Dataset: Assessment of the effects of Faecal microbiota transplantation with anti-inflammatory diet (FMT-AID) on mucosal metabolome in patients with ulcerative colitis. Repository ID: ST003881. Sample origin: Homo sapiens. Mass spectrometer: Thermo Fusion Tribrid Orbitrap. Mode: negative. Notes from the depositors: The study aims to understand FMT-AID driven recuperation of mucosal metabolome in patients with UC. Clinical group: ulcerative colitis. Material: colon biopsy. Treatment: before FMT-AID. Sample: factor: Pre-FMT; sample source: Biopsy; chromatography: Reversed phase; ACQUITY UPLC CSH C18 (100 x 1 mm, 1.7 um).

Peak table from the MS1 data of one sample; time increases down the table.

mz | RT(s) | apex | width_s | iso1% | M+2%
134.865 | 596 | 2.8e4 | 16 | - | -
281.177 | 596 | 2.8e4 | 19 | - | -
709.401 | 596 | 2.4e4 | 9 | - | -
419.281 | 596 | 1.9e4 | 9 | - | -
259.029 | 596 | 1.7e4 | 21 | - | -
243.197 | 597 | 2.2e5 | 9 | - | -
444.334 | 597 | 1.6e5 | 5 | - | -
255.233 | 597 | 1.4e5 | 7 | - | -
144.103 | 597 | 6.1e4 | 7 | - | -
485.255 | 597 | 5.6e4 | 7 | - | -
188.093 | 597 | 5.5e4 | 7 | - | -
241.145 | 597 | 5.2e4 | 16 | - | -
343.213 | 597 | 4.8e4 | 14 | - | -
301.240 | 597 | 4.3e4 | 7 | - | -
388.212 | 597 | 4.2e4 | 14 | - | -
544.378 | 597 | 4.1e4 | 21 | - | -
540.369 | 597 | 3.1e4 | 10 | - | -
265.181 | 597 | 2.8e4 | 24 | - | -
424.130 | 597 | 2.0e4 | 10 | - | -
334.091 | 599 | 1.6e5 | 7 | - | -
201.150 | 599 | 1.4e5 | 9 | - | -
303.246 | 599 | 1.4e5 | 14 | 16 | -
666.397 | 599 | 1.0e5 | 9 | 42 | -
238.072 | 599 | 3.8e4 | 11 | - | -
311.158 | 599 | 3.6e4 | 32 | - | -
297.162 | 599 | 3.3e4 | 30 | - | -
297.143 | 599 | 3.3e4 | 60 | - | -
429.227 | 599 | 2.6e4 | 12 | - | -
180.030 | 599 | 2.1e4 | 36 | - | -
285.244 | 599 | 1.9e4 | 14 | - | -
194.067 | 599 | 1.7e4 | 24 | - | -
345.169 | 601 | 2.0e5 | 7 | - | -
339.167 | 601 | 1.9e5 | 7 | - | -
337.239 | 601 | 1.6e5 | 9 | - | -
293.162 | 601 | 1.4e5 | 5 | - | -
425.164 | 601 | 1.2e5 | 7 | - | -
278.083 | 601 | 1.0e5 | 5 | - | -
193.992 | 601 | 8.3e4 | 86 | - | -
281.249 | 601 | 7.8e4 | 5 | - | -
287.223 | 601 | 7.3e4 | 21 | - | -
470.349 | 601 | 6.8e4 | 9 | - | -
398.133 | 601 | 4.6e4 | 10 | - | -
282.098 | 601 | 3.6e4 | 10 | - | -
297.163 | 601 | 3.3e4 | 88 | - | -
377.164 | 601 | 2.8e4 | 9 | - | -
685.400 | 601 | 2.6e4 | 7 | - | -
253.181 | 601 | 2.5e4 | 24 | - | -
209.067 | 601 | 2.1e4 | 215 | - | -
255.125 | 601 | 2.0e4 | 127 | - | -
126.031 | 601 | 1.7e4 | 47 | - | -
363.255 | 603 | 2.6e5 | 9 | 23 | -
324.201 | 603 | 1.5e5 | 5 | - | -
435.297 | 603 | 9.3e4 | 7 | - | -
325.239 | 603 | 7.3e4 | 14 | - | -
415.208 | 603 | 5.9e4 | 10 | - | -
642.397 | 603 | 5.4e4 | 9 | 50 | -
424.157 | 603 | 5.2e4 | 12 | - | -
466.167 | 603 | 3.8e4 | 10 | - | -
429.160 | 603 | 3.8e4 | 10 | - | -
578.384 | 603 | 3.3e4 | 10 | - | -
380.281 | 603 | 3.1e4 | 7 | - | -
393.214 | 603 | 3.0e4 | 10 | - | -
387.171 | 603 | 2.8e4 | 9 | - | -
409.192 | 603 | 2.8e4 | 12 | - | -
415.226 | 603 | 2.1e4 | 35 | - | -
257.140 | 603 | 1.9e4 | 19 | - | -
221.987 | 603 | 1.8e4 | 54 | - | -
103.040 | 603 | 1.8e4 | 67 | - | -
199.098 | 603 | 1.8e4 | 35 | - | -
322.115 | 603 | 1.7e4 | 36 | - | -
194.046 | 603 | 1.5e4 | 31 | - | -
264.088 | 604 | 1.7e5 | 7 | - | -
452.315 | 604 | 1.5e5 | 10 | 23 | -
347.221 | 604 | 1.3e5 | 12 | 20 | -
255.197 | 604 | 1.1e5 | 10 | - | -
427.164 | 604 | 9.4e4 | 14 | - | -
485.070 | 604 | 8.7e4 | 5 | - | -
283.192 | 604 | 7.7e4 | 10 | - | -
300.152 | 604 | 4.2e4 | 140 | - | -
311.179 | 604 | 3.6e4 | 19 | - | -
366.144 | 604 | 3.2e4 | 36 | - | -
774.531 | 604 | 3.1e4 | 30 | - | -
394.182 | 604 | 2.6e4 | 10 | - | -
885.552 | 604 | 2.3e4 | 33 | - | -
307.192 | 604 | 2.2e4 | 10 | - | -
295.192 | 604 | 2.1e4 | 26 | - | -
325.149 | 604 | 1.7e4 | 72 | - | -
171.947 | 604 | 1.7e4 | 17 | - | -
271.192 | 606 | 1.4e5 | 9 | - | -
408.162 | 606 | 7.8e4 | 14 | - | -
402.359 | 606 | 4.5e4 | 9 | - | -
322.166 | 606 | 4.4e4 | 9 | - | -
341.234 | 606 | 4.2e4 | 23 | - | -
850.562 | 606 | 2.9e4 | 31 | - | -
303.197 | 606 | 2.9e4 | 7 | - | -
528.265 | 606 | 2.7e4 | 121 | - | -
433.129 | 606 | 2.2e4 | 35 | - | -
239.140 | 606 | 2.1e4 | 7 | - | -
417.242 | 606 | 1.7e4 | 35 | - | -
265.083 | 608 | 1.3e5 | 7 | - | -
645.341 | 608 | 9.8e4 | 5 | - | -
247.170 | 608 | 9.7e4 | 7 | - | -
389.237 | 608 | 8.0e4 | 14 | - | -
268.171 | 608 | 3.9e4 | 10 | - | -
291.233 | 608 | 2.5e4 | 9 | - | -
409.237 | 608 | 2.0e4 | 54 | - | -
585.330 | 608 | 1.7e4 | 21 | - | -
733.552 | 610 | 1.1e5 | 33 | 44 | -
257.212 | 610 | 9.9e4 | 10 | - | -
347.200 | 610 | 8.3e4 | 14 | 19 | 32
662.367 | 610 | 7.2e4 | 10 | 35 | -
584.350 | 610 | 4.2e4 | 10 | - | -
388.156 | 610 | 3.9e4 | 7 | - | -
462.300 | 610 | 3.9e4 | 14 | - | -
490.331 | 610 | 3.5e4 | 10 | - | -
239.067 | 610 | 3.4e4 | 12 | - | -
66.042 | 610 | 3.4e4 | 7 | - | -
750.577 | 610 | 3.4e4 | 36 | - | -
377.211 | 610 | 3.2e4 | 9 | - | -
414.323 | 610 | 3.0e4 | 24 | - | -
157.012 | 610 | 1.9e4 | 30 | - | -
819.498 | 610 | 1.6e4 | 19 | - | -
277.145 | 611 | 2.4e5 | 10 | 13 | -
441.250 | 611 | 1.3e5 | 15 | 24 | -
476.315 | 611 | 1.2e5 | 10 | 30 | -
564.332 | 611 | 9.8e4 | 24 | - | -
142.051 | 611 | 1.4e4 | 12 | - | -
169.087 | 611 | 1.3e4 | 12 | - | -
448.308 | 613 | 8.4e4 | 10 | 35 | -
283.265 | 613 | 6.6e4 | 9 | - | -
361.200 | 613 | 3.3e4 | 7 | - | -
129.936 | 613 | 2.3e4 | 30 | - | -
329.270 | 613 | 1.7e4 | 7 | - | -
422.231 | 613 | 1.2e4 | 12 | - | -
363.255 | 615 | 2.0e5 | 7 | - | -
406.235 | 615 | 1.8e5 | 7 | - | -
574.314 | 615 | 1.1e5 | 10 | 33 | -
644.395 | 615 | 5.0e4 | 9 | 30 | -
687.543 | 615 | 2.0e4 | 40 | - | -
226.966 | 615 | 1.7e4 | 35 | - | -
411.095 | 615 | 1.4e4 | 33 | - | -
276.197 | 616 | 1.1e5 | 5 | - | -
305.213 | 616 | 9.9e4 | 9 | - | -
385.200 | 616 | 7.9e4 | 5 | - | -
714.510 | 616 | 7.1e4 | 42 | 43 | -
83.174 | 616 | 3.2e4 | 24 | - | -
407.188 | 616 | 1.6e4 | 37 | - | -
513.274 | 616 | 1.6e4 | 14 | - | -
297.207 | 616 | 1.5e4 | 9 | - | -
165.041 | 618 | 2.1e5 | 7 | - | -
285.207 | 618 | 2.1e5 | 9 | - | -
522.285 | 618 | 1.7e5 | 50 | 25 | -
815.555 | 618 | 1.1e5 | 35 | 43 | -
824.547 | 618 | 8.2e4 | 37 | 49 | -
738.510 | 618 | 7.4e4 | 42 | 43 | -
536.373 | 618 | 7.4e4 | 17 | 32 | -
83.063 | 618 | 7.3e4 | 37 | - | -
309.208 | 618 | 7.3e4 | 10 | - | -
619.290 | 618 | 7.2e4 | 49 | 33 | -
337.200 | 618 | 4.6e4 | 7 | - | -
599.322 | 618 | 4.6e4 | 47 | 28 | -
83.064 | 618 | 2.8e4 | 35 | - | -
833.514 | 618 | 2.7e4 | 38 | - | -
686.468 | 618 | 2.1e4 | 38 | - | -
267.233 | 618 | 2.1e4 | 11 | - | -
211.170 | 618 | 2.0e4 | 11 | - | -
526.306 | 618 | 1.7e4 | 31 | - | -
325.172 | 618 | 1.6e4 | 21 | - | -
425.364 | 618 | 1.4e4 | 10 | - | -
529.282 | 620 | 2.4e5 | 5 | - | -
800.547 | 620 | 2.2e5 | 35 | 43 | -
600.522 | 620 | 8.9e4 | 37 | 43 | -
737.539 | 620 | 6.6e4 | 40 | 48 | 28
271.192 | 620 | 5.6e4 | 12 | - | -
311.158 | 620 | 4.1e4 | 54 | - | -
571.290 | 620 | 3.4e4 | 47 | - | -
401.270 | 620 | 2.9e4 | 7 | - | -
595.290 | 620 | 2.8e4 | 50 | - | -
253.083 | 620 | 2.3e4 | 24 | - | -
328.904 | 620 | 2.1e4 | 35 | - | -
369.229 | 620 | 2.0e4 | 14 | - | -
102.933 | 620 | 1.7e4 | 31 | - | -
590.493 | 620 | 1.7e4 | 42 | - | -
747.527 | 620 | 1.7e4 | 17 | - | -
148.919 | 620 | 1.7e4 | 33 | - | -
493.294 | 620 | 1.6e4 | 15 | - | -
394.176 | 620 | 1.6e4 | 40 | - | -
305.189 | 622 | 4.8e4 | 11 | - | -
750.531 | 622 | 3.2e4 | 51 | - | -
339.254 | 622 | 3.1e4 | 14 | - | -
597.306 | 622 | 2.7e4 | 45 | - | -
496.269 | 622 | 2.7e4 | 50 | - | -
532.342 | 622 | 2.7e4 | 7 | - | -
173.926 | 622 | 2.6e4 | 31 | - | -
556.342 | 622 | 2.4e4 | 7 | - | -
250.181 | 622 | 1.5e4 | 10 | - | -
498.356 | 623 | 2.1e5 | 5 | - | -
331.205 | 623 | 1.2e5 | 7 | - | -
339.215 | 623 | 8.0e4 | 7 | - | -
431.203 | 623 | 7.9e4 | 5 | - | -
